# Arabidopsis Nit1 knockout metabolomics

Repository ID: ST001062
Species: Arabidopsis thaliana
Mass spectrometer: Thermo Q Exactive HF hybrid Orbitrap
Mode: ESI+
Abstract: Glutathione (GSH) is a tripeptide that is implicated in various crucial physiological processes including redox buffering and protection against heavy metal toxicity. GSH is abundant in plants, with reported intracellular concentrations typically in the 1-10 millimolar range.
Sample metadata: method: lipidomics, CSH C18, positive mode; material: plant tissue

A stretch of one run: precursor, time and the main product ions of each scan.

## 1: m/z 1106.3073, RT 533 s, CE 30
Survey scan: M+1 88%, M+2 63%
70.0481	100
75.0742	8
110.5119	10
119.2472	11
304.2099	48
306.4005	10

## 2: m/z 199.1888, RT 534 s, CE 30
74.0964	1
80.9479	1
100.0756	1
199.1889	100

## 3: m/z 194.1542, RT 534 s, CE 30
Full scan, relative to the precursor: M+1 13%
98.0600	2
104.0708	3
129.0732	1
135.0443	3
194.1542	100

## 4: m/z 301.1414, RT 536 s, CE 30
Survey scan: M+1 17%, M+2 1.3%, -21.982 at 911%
106.0652	1
301.1424	100

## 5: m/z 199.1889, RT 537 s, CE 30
74.0966	1
80.9479	1
199.1889	100

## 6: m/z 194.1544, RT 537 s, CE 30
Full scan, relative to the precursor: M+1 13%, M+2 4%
98.0600	1
104.0706	3
129.0730	1
135.0442	2
194.1541	100

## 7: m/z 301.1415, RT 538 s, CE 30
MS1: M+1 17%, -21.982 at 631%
106.0650	1
301.1422	100

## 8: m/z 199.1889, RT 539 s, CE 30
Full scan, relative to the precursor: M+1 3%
74.0966	2
80.9481	1
82.9449	1
83.0856	1
199.1889	100

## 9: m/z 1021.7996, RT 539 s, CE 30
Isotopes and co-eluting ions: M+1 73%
219.1888	1
771.6052	2
1003.7894	2
1021.8000	100

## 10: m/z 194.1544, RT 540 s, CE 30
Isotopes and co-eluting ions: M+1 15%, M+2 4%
98.0603	1
104.0707	3
129.0731	2
135.0442	2
194.1542	100

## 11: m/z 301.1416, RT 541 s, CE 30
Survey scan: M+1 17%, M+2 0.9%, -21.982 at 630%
216.9399	2
301.1423	100

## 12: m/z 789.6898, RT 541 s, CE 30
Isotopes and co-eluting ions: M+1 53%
80.9479	1
87.7394	3
87.7459	1
219.1858	1
789.6898	100

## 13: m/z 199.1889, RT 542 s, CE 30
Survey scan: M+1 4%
74.0965	2
100.0759	1
199.1890	100

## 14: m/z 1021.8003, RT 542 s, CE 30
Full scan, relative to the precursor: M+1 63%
473.3015	1
771.6020	2
1021.7996	100

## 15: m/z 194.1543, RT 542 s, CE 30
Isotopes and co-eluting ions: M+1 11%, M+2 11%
98.0601	2
104.0707	3
129.0730	1
135.0444	3
194.1542	100

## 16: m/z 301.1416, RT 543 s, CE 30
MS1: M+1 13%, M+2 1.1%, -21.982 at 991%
106.0650	1
301.1425	100

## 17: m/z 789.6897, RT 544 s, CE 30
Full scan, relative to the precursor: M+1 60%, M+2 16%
80.9479	1
87.7394	4
87.7462	1
197.4127	1
789.6898	100

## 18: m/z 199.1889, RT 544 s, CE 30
74.0966	1
100.0760	1
199.1890	100

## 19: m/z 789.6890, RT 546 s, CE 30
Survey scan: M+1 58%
87.7392	3
87.7461	1
197.4110	1
789.6891	100

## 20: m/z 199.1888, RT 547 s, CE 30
74.0964	2
199.1889	100

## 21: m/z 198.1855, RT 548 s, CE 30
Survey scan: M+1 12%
83.0856	1
97.1012	1
198.1855	100

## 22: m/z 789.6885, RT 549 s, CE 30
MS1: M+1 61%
87.7393	4
87.7461	1
197.4115	1
789.6892	100

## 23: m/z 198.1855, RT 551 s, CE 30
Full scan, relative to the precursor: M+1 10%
83.0857	1
97.1013	1
198.1856	100

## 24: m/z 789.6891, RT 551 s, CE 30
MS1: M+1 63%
87.7393	3
87.7461	1
197.4121	1
789.6894	100

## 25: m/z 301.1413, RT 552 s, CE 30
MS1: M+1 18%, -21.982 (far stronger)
106.0653	1
301.1427	100

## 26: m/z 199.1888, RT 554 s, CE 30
74.0966	1
80.9479	1
199.1889	100

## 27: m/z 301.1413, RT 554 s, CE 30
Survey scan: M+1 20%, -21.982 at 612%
301.0626	1
301.0776	1
301.1421	100

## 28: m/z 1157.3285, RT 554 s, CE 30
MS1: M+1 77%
142.1181	49
159.8534	45
304.2152	100
418.1471	50

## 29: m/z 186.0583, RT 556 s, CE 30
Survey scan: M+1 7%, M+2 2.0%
93.0574	1
106.0653	6
168.0480	2
186.0583	100

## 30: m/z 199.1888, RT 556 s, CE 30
74.0965	1
199.1889	100

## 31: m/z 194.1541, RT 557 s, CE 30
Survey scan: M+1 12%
98.0602	1
104.0708	3
129.0730	2
135.0443	3
194.1541	100

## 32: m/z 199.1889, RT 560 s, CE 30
74.0965	1
100.0758	1
199.1889	100

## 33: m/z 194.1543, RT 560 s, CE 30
98.0604	2
104.0707	3
129.0730	1
135.0444	2
194.1542	100

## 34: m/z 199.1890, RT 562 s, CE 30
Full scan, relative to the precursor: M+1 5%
74.0965	2
80.9482	1
82.9448	1
83.0857	1
100.0758	1
199.1890	100

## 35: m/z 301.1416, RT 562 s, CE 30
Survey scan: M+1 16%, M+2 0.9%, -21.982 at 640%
301.1422	100
301.1848	1

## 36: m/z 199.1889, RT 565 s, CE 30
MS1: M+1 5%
74.0966	2
80.9480	2
199.1889	100

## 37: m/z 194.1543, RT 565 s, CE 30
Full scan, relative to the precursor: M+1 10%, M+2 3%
98.0601	1
104.0708	3
129.0730	1
135.0441	2
194.1542	100

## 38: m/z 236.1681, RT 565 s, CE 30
95.0489	2
104.0707	100
105.0735	2
115.0938	2
133.1045	15
135.0839	7
141.0010	11
143.0886	3
159.0839	2
171.1202	21
219.0475	39
219.1774	3
236.1679	47

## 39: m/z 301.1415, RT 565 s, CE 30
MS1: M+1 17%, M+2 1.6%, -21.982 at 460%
214.2592	2
301.1419	100

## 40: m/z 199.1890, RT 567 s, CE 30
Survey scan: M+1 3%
74.0968	2
80.9481	2
82.9449	1
83.0856	1
199.1889	100
